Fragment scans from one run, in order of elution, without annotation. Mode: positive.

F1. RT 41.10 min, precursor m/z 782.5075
MZ = [146.9812,184.0728,219.1736,260.1636,303.1693,346.1747,599.4996]
i = [2,49,100,45,20,31,2]

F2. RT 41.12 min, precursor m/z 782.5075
MZ = [184.0452,219.1397,244.1792,260.1483,303.2186,346.1488,564.3429,565.4476,599.6234,641.5562,723.6003,764.6031]
i = [7,3,5,37,7,34,100,2,3,8,16,3]

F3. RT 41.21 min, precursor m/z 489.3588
MZ = [206.0029,208.0325,294.3141,350.3439,351.3579,388.3094,406.2858,436.3481,471.4197,472.3440,473.3362]
i = [5,7,2,35,3,9,25,2,60,100,14]

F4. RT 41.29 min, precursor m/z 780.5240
MZ = [184.0657,331.2120,339.3559,341.2088,342.2617,459.4214,517.2507,537.5037,639.6480,682.6481,700.3677,706.5743,720.6664,735.7036,737.5465,759.1018,762.6348,771.2863]
i = [24,8,6,5,9,5,10,5,100,23,7,5,14,6,15,12,42,11]

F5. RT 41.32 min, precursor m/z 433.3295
MZ = [85.0502,99.1044,127.0814,141.0724,148.9865,209.0211,210.9484,275.0989,289.1358,293.1691,307.2253,319.0495,320.9582,322.8970,416.3374]
i = [23,10,52,61,9,3,6,100,100,21,21,4,28,19,4]

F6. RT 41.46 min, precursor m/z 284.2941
MZ = [136.1777,142.1489,143.1483,152.1611,156.0698,178.1845,182.2114,185.1119,199.2068,213.1685,227.2163,248.2258,249.2184,266.2380,267.1937]
i = [2,3,2,2,2,3,2,2,2,3,3,55,10,100,19]

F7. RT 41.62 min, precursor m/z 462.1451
MZ = [163.1467,222.0685,246.9356,261.2889,330.2897,341.0185,344.8817,355.1730,359.0268,366.2578,370.3518,375.2362,416.1055,430.3830,440.4742]
i = [18,21,17,18,21,33,19,16,100,17,18,18,17,22,18]

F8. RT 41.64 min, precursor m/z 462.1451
MZ = [147.0599,168.0733,313.1850,317.3517,341.1688,377.2800,388.4451,399.3188,403.2997,405.2632,416.4203,417.4062,419.1829,429.3170,430.3824,443.3640,444.5290,445.2524]
i = [4,4,5,5,4,4,6,16,3,14,5,13,4,9,6,30,56,100]

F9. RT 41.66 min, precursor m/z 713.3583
MZ = [265.1927,295.1196,361.2094,413.8434,425.2091,525.3207,571.4972,615.4594,625.5081,627.7866,628.8757,644.0341,650.4777,653.4814,670.5551,694.4146,695.3458,696.2421]
i = [12,12,15,19,16,13,16,52,18,13,23,16,100,26,14,74,49,14]

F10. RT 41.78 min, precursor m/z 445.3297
MZ = [139.1269,206.0949,215.2186,259.2042,287.1648,289.2336,305.2953,307.1783,335.0924,341.1163,345.0669,354.2029,360.1620,362.3100,363.3114,427.4879,428.3800,429.2290]
i = [15,22,6,5,7,5,10,22,5,14,5,7,7,45,8,16,100,74]

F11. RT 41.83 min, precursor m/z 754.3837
MZ = [184.0251,215.0176,373.3257,393.3942,613.3988,623.6890,633.6966,642.7709,650.2410,655.6519,656.5962,679.3209,692.8680,693.4956,694.6522,695.6198,710.4836,736.6208]
i = [7,8,9,9,9,11,10,8,9,100,49,10,9,15,21,41,9,21]

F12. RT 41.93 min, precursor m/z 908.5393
MZ = [402.3845,430.2584,624.2985,649.5896,650.5255,668.7351,723.8131,724.6125,725.6077,726.7115,757.0295,812.8782,823.5348,825.6984,853.5480,874.6859,892.6373,893.5756]
i = [2,2,2,9,36,2,4,11,100,5,3,3,6,8,2,5,3,5]

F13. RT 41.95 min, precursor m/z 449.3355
MZ = [109.1315,154.9614,194.0101,221.0316,285.0071,289.1414,291.2026,295.7067,305.1035,365.0822,366.9314,389.2320,390.7759,393.1858,404.4342,431.2163,432.3052,433.1941]
i = [11,16,28,16,25,13,15,16,10,13,11,15,13,66,32,100,42,32]

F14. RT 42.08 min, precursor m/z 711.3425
MZ = [211.1052,265.2698,337.2382,590.7139,591.6201,612.8837,613.6777,667.1321,692.6444,694.2709]
i = [2,2,2,2,2,3,3,3,4,100]

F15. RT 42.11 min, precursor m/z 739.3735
MZ = [360.4076,398.2607,469.9820,579.2653,597.5132,598.5556,618.8074,641.4072,654.0111,658.7262,680.4991,681.5562,693.3973,694.3881,696.6115,720.7250,721.7178,722.5256]
i = [7,7,9,9,13,11,8,26,7,8,15,12,24,100,14,13,52,19]

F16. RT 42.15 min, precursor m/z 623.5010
MZ = [131.0446,157.0275,169.0795,171.1446,182.9984,197.1611,199.1675,201.1316,211.1796,213.1333,239.0101,293.1607,313.2338,337.3154,339.3654,367.3484,567.3620,623.4963]
i = [9,11,9,9,8,9,12,8,13,13,13,19,100,10,13,32,15,100]

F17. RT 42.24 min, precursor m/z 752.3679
MZ = [184.0035,364.2892,392.4641,497.2747,599.6189,606.6831,610.6774,611.4927,653.5389,654.5194,689.6870,691.3661,692.6222,693.5767,706.6442,708.4904,733.5768,734.5560]
i = [43,26,40,38,28,24,25,35,78,100,26,41,33,38,21,39,52,76]

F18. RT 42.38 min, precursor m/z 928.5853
MZ = [268.9792,286.9897,287.9930,305.0005,623.5021,766.4398]
i = [3,100,14,4,14,2]

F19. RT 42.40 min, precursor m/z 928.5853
MZ = [286.9562,287.9126,623.5580,663.6008,664.5338,671.2853,841.5079,883.6406]
i = [74,10,100,4,7,3,3,4]

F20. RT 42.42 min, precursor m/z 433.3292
MZ = [99.1366,127.0810,141.0464,149.0283,208.9594,210.9284,275.1135,284.9369,289.0677,289.6833,293.1747,307.1041,318.9539,320.8880,322.0022,322.8712,323.7661]
i = [12,37,55,15,7,8,92,2,100,4,14,9,12,74,6,52,4]

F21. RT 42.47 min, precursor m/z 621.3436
MZ = [161.0185,172.9865,207.0674,224.9793,229.0673,239.0161,281.1367,285.1524,295.1592,337.1930,351.1917,415.1515,433.1845,509.2789,565.3428]
i = [6,2,4,14,6,15,4,2,3,18,3,100,5,5,28]

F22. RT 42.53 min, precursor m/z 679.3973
MZ = [169.0693,184.9816,263.0879,300.2674,323.2586,341.0737,415.4024,443.0321,479.4449,486.3532,505.4249,591.4261,621.4052,623.2708,633.5963,635.5379,661.5175,662.6240]
i = [6,7,5,4,14,7,8,5,5,8,10,8,100,27,8,5,29,43]

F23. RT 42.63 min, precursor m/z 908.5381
MZ = [283.0082,645.5331,646.4757,647.5312,648.5748,723.5504,724.3650,810.5967,890.5508]
i = [5,2,15,16,25,100,2,2,3]

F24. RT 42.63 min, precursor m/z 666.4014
MZ = [215.1428,223.0508,227.1995,228.2030,271.2054,279.1131,281.2827,335.1759,433.1530,453.1213,509.1837,565.2462,621.3083]
i = [5,7,9,2,8,12,3,10,10,10,44,9,100]

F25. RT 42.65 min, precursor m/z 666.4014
MZ = [167.1733,221.1187,281.1110,291.1917,308.2893,309.3148,311.1686,342.4136,426.2003,525.1739,568.7439,581.2253,592.6147,606.7369,612.4238,621.3923,648.4288,651.5676]
i = [6,3,7,6,8,47,3,18,6,7,4,6,7,5,5,100,4,4]

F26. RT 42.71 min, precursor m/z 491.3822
MZ = [208.1919,210.1437,277.2717,341.1748,385.4107,403.1941,414.7499,433.6778,436.3591,441.4138,443.9066,445.2336,446.3736,449.3270,455.6664,463.4175,473.4355,474.4114]
i = [5,7,4,7,7,29,10,7,6,7,8,11,99,5,5,5,100,28]

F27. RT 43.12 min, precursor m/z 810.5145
MZ = [184.0595,623.5703,624.5232,625.5607,669.6646,712.6476,751.6091]
i = [6,12,14,100,4,11,3]

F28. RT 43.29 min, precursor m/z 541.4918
MZ = [201.0242,262.9945,276.1406,388.3151,389.2459,407.4201,409.3881,439.4221,450.4577,465.4137,478.2669,481.5374,483.1005,496.4504,506.4996,508.2285,523.3237,524.4045]
i = [14,12,9,8,12,18,10,11,11,22,21,14,18,34,12,10,35,100]

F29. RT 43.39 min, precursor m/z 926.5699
MZ = [124.9361,130.0382,164.9292,212.7784,272.0609,286.9893,344.7563,500.4819,509.2024,511.2179,577.6096,746.2230,839.4529,890.2050,917.7697]
i = [6,5,6,5,7,15,5,5,20,13,5,5,100,5,5]

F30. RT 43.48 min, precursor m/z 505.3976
MZ = [218.0362,347.8705,359.1517,410.6516,417.4247,428.3045,431.2072,434.3598,437.3511,442.3218,443.8768,460.4561,487.3557]
i = [4,5,2,4,4,2,2,3,2,4,3,10,100]

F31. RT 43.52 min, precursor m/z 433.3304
MZ = [98.9840,149.0229,170.0959,171.1049,206.0726,207.0755,208.0694,208.9524,209.0777,210.9495,226.2521,292.2991,349.2479,350.2410,416.2883]
i = [100,12,15,2,3,3,52,9,3,13,5,14,5,92,85]

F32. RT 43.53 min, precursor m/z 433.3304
MZ = [148.9715,170.1141,170.9720,208.0642,208.8730,210.8612,275.1004,289.1849,318.9337,320.9797,322.0590,322.9524,323.8689,345.0715,350.2676,351.1812,416.3880,417.3271]
i = [9,6,4,23,8,8,11,18,14,99,4,73,5,6,53,5,100,10]

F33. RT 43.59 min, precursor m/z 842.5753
MZ = [183.9440,313.3450,445.3712,473.8239,475.5241,524.3666,622.4778,657.7315,662.5170,694.5375,714.0422,744.8231,756.0284,758.4008,806.8204,807.7340,823.9641,824.6965]
i = [8,5,4,7,4,18,100,6,41,3,3,5,15,6,14,4,8,67]

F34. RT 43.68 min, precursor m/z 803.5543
MZ = [184.0721,203.1837,204.1126,219.0945,220.1018,221.1237,560.8153,562.2135,617.7325,618.7920,649.5634,662.5436,729.7438,730.6146,785.1313,785.9089,786.5895,791.6384]
i = [7,4,6,82,68,14,4,5,5,4,4,4,8,24,7,32,100,3]

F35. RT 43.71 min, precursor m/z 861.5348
MZ = [313.2559,314.2878,345.2183,362.1766,599.6494,600.5402,601.6208,605.1808,624.3636,676.9993,720.8497,721.5040,761.7631,763.4717,781.4507,800.4548,843.6423]
i = [3,4,2,2,29,68,100,3,2,10,4,3,4,62,7,4,40]

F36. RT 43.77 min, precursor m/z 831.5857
MZ = [219.1855,220.2595,221.1861,355.1559,646.6962,670.2170,744.7462,786.6370]
i = [100,79,17,15,19,10,12,5]

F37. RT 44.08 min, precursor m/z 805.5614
MZ = [183.9848,208.2390,303.2112,370.1977,435.3245,588.3822,614.6023,620.5851,638.6693,651.6462,664.7185,674.4452,701.3445,707.4631,743.6427,761.9380,787.6931,796.6914]
i = [14,4,8,31,4,100,7,5,5,5,7,9,11,7,7,5,62,23]

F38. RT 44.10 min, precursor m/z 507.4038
MZ = [145.1821,350.4034,447.1473]
i = [100,36,70]

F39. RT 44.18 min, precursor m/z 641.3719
MZ = [195.0538,240.1792,267.3089,297.1926,311.1720,341.3552,365.3874,383.3878,433.3977,481.4861,539.4526,559.4459,578.7808,582.3902,583.3106,606.5540,623.5904,624.4598]
i = [31,11,14,12,24,21,61,34,13,8,15,19,32,9,21,10,100,22]

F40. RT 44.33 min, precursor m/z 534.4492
MZ = [165.1121,179.8134,197.9887,201.2071,232.1253,268.1451,277.2096,291.1449,295.2306,376.4103,387.3561,432.1970,433.5005,460.5237,470.7227,489.5498,516.5259,526.3050]
i = [9,20,9,39,8,9,22,8,11,16,11,18,35,26,18,18,100,33]

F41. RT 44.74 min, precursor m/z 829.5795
MZ = [124.9991,184.0727,185.0770,219.1733,227.0570,244.0621,272.3374,282.2835,365.3423,441.4135,538.0334,587.3798,613.7438,661.7708]
i = [3,100,10,54,2,2,3,3,4,3,3,3,2,3]

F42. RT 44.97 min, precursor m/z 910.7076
MZ = [283.0960,284.0097,285.0004,341.6571,628.4995,647.5919,648.5217,649.5099,650.4988,651.5863,668.7023,723.7052,725.5645,756.5977,882.7075,892.6108,893.6503,910.7140]
i = [11,4,3,3,9,6,32,29,75,4,4,3,100,5,3,12,5,3]

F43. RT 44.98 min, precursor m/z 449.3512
MZ = [86.1066,100.0689,141.0185,142.0799,143.0931,150.0211,203.1409,289.1388,290.1755,291.1523,291.8976,307.1548,308.2759,309.1620,313.2736,365.2296,404.4556,431.4173]
i = [8,10,50,53,12,3,3,32,100,87,4,8,19,22,4,3,5,11]

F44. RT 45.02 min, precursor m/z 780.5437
MZ = [183.9515,185.0585,185.9995,363.1781,389.4374,469.4139,512.6067,524.4469,625.8184,639.7225,719.5598,762.5942]
i = [100,25,6,2,3,3,2,2,2,14,5,10]

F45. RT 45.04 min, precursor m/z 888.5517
MZ = [224.1817,269.0919,340.2109,361.3659,534.3822,623.5143,624.5635,626.6229,627.5900,628.7460,629.7903,643.5638,703.7109,765.7080,830.4017,832.4987,843.6909,870.4707]
i = [7,8,3,6,8,15,5,70,15,100,7,3,16,9,7,5,4,32]

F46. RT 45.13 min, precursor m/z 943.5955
MZ = [319.0377,320.1433,517.3226,625.5770,639.1824,683.4987,699.5637,701.5665,740.4758,757.4868,758.4977,801.3599,813.1652,856.5220,867.8937,885.7338,899.9601,925.8260]
i = [31,18,16,100,81,17,34,32,21,18,38,17,16,43,16,48,25,68]

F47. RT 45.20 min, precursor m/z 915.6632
MZ = [238.1157,265.7641,272.1683,469.2484,497.6902,673.6125,771.7554,828.4988,835.5443,857.5101,897.1681,898.3594]
i = [5,12,20,24,28,10,15,20,11,10,52,100]

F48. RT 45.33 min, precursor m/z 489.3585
MZ = [170.1407,206.1207,208.1005,220.1115,350.3523,351.2749,388.3811,406.3972,407.3572,436.5308,471.4194,472.3937,473.3566]
i = [2,6,8,4,36,6,10,26,2,4,70,100,17]

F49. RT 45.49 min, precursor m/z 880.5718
MZ = [183.9947,185.0387,185.9879,258.0316,550.4517,552.5193,569.4586,695.6154,708.4698,782.6652,792.4745,793.6232]
i = [100,21,9,3,2,4,3,17,17,3,2,14]

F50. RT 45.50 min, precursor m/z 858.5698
MZ = [119.0855,120.9659,159.0108,184.0730,207.9975,209.0010,210.0007,242.9490,259.3229,283.2332,428.3847,487.2235,650.5037,651.5245,672.4958,673.5104,726.7144,728.7621]
i = [7,14,5,20,100,6,7,5,5,5,5,6,5,11,6,38,5,6]

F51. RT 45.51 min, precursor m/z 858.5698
MZ = [207.9417,425.3598,501.3937,511.4087,530.8541,573.4324,653.6050,673.5963,734.5212,759.5432,760.5427,771.5757,775.2578,782.6119,817.4470,826.7561,840.4781]
i = [21,8,5,4,13,7,9,100,8,5,31,41,8,4,4,3,6]

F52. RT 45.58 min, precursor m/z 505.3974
MZ = [222.0971,273.0971,372.3666,379.2783,385.2490,435.5218,443.3697,445.9773,459.2015,460.3889,471.1316,487.5011,488.7040,500.0424]
i = [3,7,5,3,2,9,4,14,8,72,6,100,17,7]

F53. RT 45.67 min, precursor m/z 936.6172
MZ = [409.3430,535.2706,644.1975,650.5844,675.6346,677.4515,679.6840,774.7733,816.7379,817.5891,832.6837,837.7781,838.5887,848.5803,849.6115,886.8019,918.7815,919.7142]
i = [10,19,8,14,16,9,8,14,25,22,7,31,15,14,20,16,59,100]

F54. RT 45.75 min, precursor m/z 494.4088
MZ = [248.2088,294.3264,396.2472,408.3288,412.0743,415.5082,439.2763,439.9408,449.3886,452.6512,476.4577,485.5199]
i = [7,7,25,27,6,17,100,3,50,6,56,29]

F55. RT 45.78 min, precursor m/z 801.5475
MZ = [257.2979,491.3307,492.2812,497.3681,585.6240,601.7939,609.7960,721.5459,742.4906,788.1268]
i = [15,13,20,10,16,13,17,45,100,28]

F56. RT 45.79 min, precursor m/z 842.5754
MZ = [466.6728,486.4078,508.4353,513.2569,571.7054,587.0160,657.7062,662.5975,667.5443,701.5966,717.7892,718.5165,719.2900,784.6071,824.8456]
i = [3,3,4,3,5,7,5,6,3,2,20,100,6,4,5]

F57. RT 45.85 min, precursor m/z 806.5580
MZ = [184.0097,185.0872,186.0900,207.9653,241.1911,370.2297,588.4633,599.5724,621.5188,665.5807,708.6799,719.5282,788.5679]
i = [100,18,8,3,3,11,33,6,12,42,6,10,10]

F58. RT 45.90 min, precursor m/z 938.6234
MZ = [412.2950,554.5027,656.4331,657.6934,684.2799,753.6443,793.5883,794.6893,806.5291,816.4240,840.7528,851.5103,852.4276,853.6385,879.7792,880.7144,920.6183,921.5833]
i = [7,8,6,5,5,13,100,6,6,7,5,45,9,7,11,32,19,5]

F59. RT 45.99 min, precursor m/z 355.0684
MZ = [247.0873,266.9509,268.0656,285.0681,295.2262,339.0458]
i = [4,100,9,3,3,2]

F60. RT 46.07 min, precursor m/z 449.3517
MZ = [99.1328,100.1257,141.0706,142.1127,143.1416,150.0367,277.2483,289.2056,290.1229,291.1347,308.2838,309.2508,387.3892,393.0505,404.1805,431.4838,432.4738,433.3163]
i = [15,3,55,39,11,3,3,32,75,100,8,20,3,4,4,24,3,3]

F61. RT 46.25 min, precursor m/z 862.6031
MZ = [582.6270,660.8378,675.7769,676.9604,677.6600,679.4871,721.5345,722.5178,744.5146,764.6500,775.5164,777.5872,802.7461,803.4910,804.7330,819.4545,827.4901,844.5358]
i = [7,11,21,27,100,16,18,10,7,20,84,53,11,28,19,22,7,50]

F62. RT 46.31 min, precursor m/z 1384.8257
MZ = [743.2235,997.7366,1103.6320,1324.9346,1338.7643,1368.5095]
i = [21,91,26,62,100,95]

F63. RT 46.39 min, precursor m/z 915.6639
MZ = [282.9939,469.3585,610.5476,612.2264,624.6531,627.6210,633.3529,655.7173,673.7240,728.7515,730.6326,736.7098,829.4146,830.3804,852.9056,857.6130,897.6735,898.3999]
i = [6,100,7,4,4,10,9,7,6,4,4,5,5,17,4,8,7,4]

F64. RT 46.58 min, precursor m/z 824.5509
MZ = [184.0338,445.4806,469.2500,504.0960,524.3928,639.5974,641.5847,683.6749,718.2374,722.4969,724.8324,748.5947,764.8943,765.6720,781.4039,794.4030,806.6592,807.4897]
i = [96,18,14,10,11,13,13,20,12,13,19,15,12,18,11,11,100,15]

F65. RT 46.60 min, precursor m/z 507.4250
MZ = [155.0956,202.2491,253.1175,282.1060,321.1255,409.3127,419.3640,420.4339,424.4339,434.3663,447.2430,449.3274,451.3889,461.5444,462.4344,471.2971,489.4253,490.4041]
i = [2,3,8,5,3,4,3,3,7,5,4,3,8,12,100,4,49,4]

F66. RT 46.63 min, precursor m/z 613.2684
MZ = [177.1433,203.1071,327.3099,328.0316,369.1642,381.4268,437.3633,451.5500,483.5042,490.3336,595.1375]
i = [9,12,100,6,5,5,4,13,3,6,25]

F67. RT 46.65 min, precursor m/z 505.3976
MZ = [140.0067,237.0051,247.0764,264.1215,290.1496,323.1044,340.3744,341.0992,399.2399,417.3541,445.3620,460.1011,460.7110,485.4366,487.3575,488.3802,489.4408,496.8622]
i = [4,4,9,5,4,4,4,10,7,18,4,100,7,7,49,8,5,9]

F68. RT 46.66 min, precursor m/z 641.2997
MZ = [314.3555,357.1935,384.4311,464.6884,543.3153,569.4683,581.0580,623.0194]
i = [45,22,18,15,10,57,19,100]

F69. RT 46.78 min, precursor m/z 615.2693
MZ = [239.2367,240.2097,241.2931,341.0848,342.0287,570.2097,596.6509,597.6862,598.3221]
i = [25,6,7,3,12,16,4,18,100]

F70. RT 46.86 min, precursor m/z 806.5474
MZ = [183.9913,185.0570,186.1036,207.9563,370.2973,425.3533,477.5093,491.3866,546.4719,621.5169,665.6415,719.5995,726.7970,763.5289,788.6191]
i = [100,27,8,5,4,3,5,3,4,3,12,4,3,3,15]

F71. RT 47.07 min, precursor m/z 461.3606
MZ = [99.1258,141.0716,149.0247,155.1957,289.2146,303.2257,307.2138,321.2353,403.8752,415.2211,444.4330]
i = [30,69,2,38,100,46,61,45,3,3,4]

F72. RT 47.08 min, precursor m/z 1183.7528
MZ = [264.2692,305.9488,466.2621,566.2616,611.4404,620.7098,729.6722,755.6931,837.5839,855.5388,873.7542,876.5518,881.5317,926.9607,1000.4492,1042.8464,1050.5228,1167.7803]
i = [28,56,46,46,92,55,31,18,100,18,76,48,22,97,21,22,18,92]

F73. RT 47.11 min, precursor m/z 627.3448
MZ = [163.1029,187.1733,201.2070,203.1626,245.2304,247.1822,269.2547,321.3512,327.2223,339.3143,340.4150,341.3487,342.3492,343.4193,345.3024,395.4503,553.5515,582.5836]
i = [21,13,11,12,11,20,15,11,13,64,87,100,25,13,59,15,19,17]

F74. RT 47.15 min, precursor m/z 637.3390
MZ = [143.1491,157.0683,171.1237,181.0732,211.1851,235.2081,249.0486,253.2068,271.2055,327.2805,355.3921,367.2579,375.1110,385.2854,431.1544,432.1248,525.2177,581.3303]
i = [10,8,13,8,7,10,9,7,8,38,7,18,42,8,100,20,11,100]

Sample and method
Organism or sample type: Mus musculus
Acquired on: LTQ Orbitrap Velos
Preparation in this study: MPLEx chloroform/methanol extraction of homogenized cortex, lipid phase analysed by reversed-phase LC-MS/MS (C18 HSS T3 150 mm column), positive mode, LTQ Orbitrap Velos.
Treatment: mock (PBS)
Extract: MPLEx chloroform/methanol, lipid phase
Method: LC-MS/MS lipidomics, positive mode, C18 150 mm
Time: 2 days
Strain: C57BL/6J
Material: brain cortex
Project: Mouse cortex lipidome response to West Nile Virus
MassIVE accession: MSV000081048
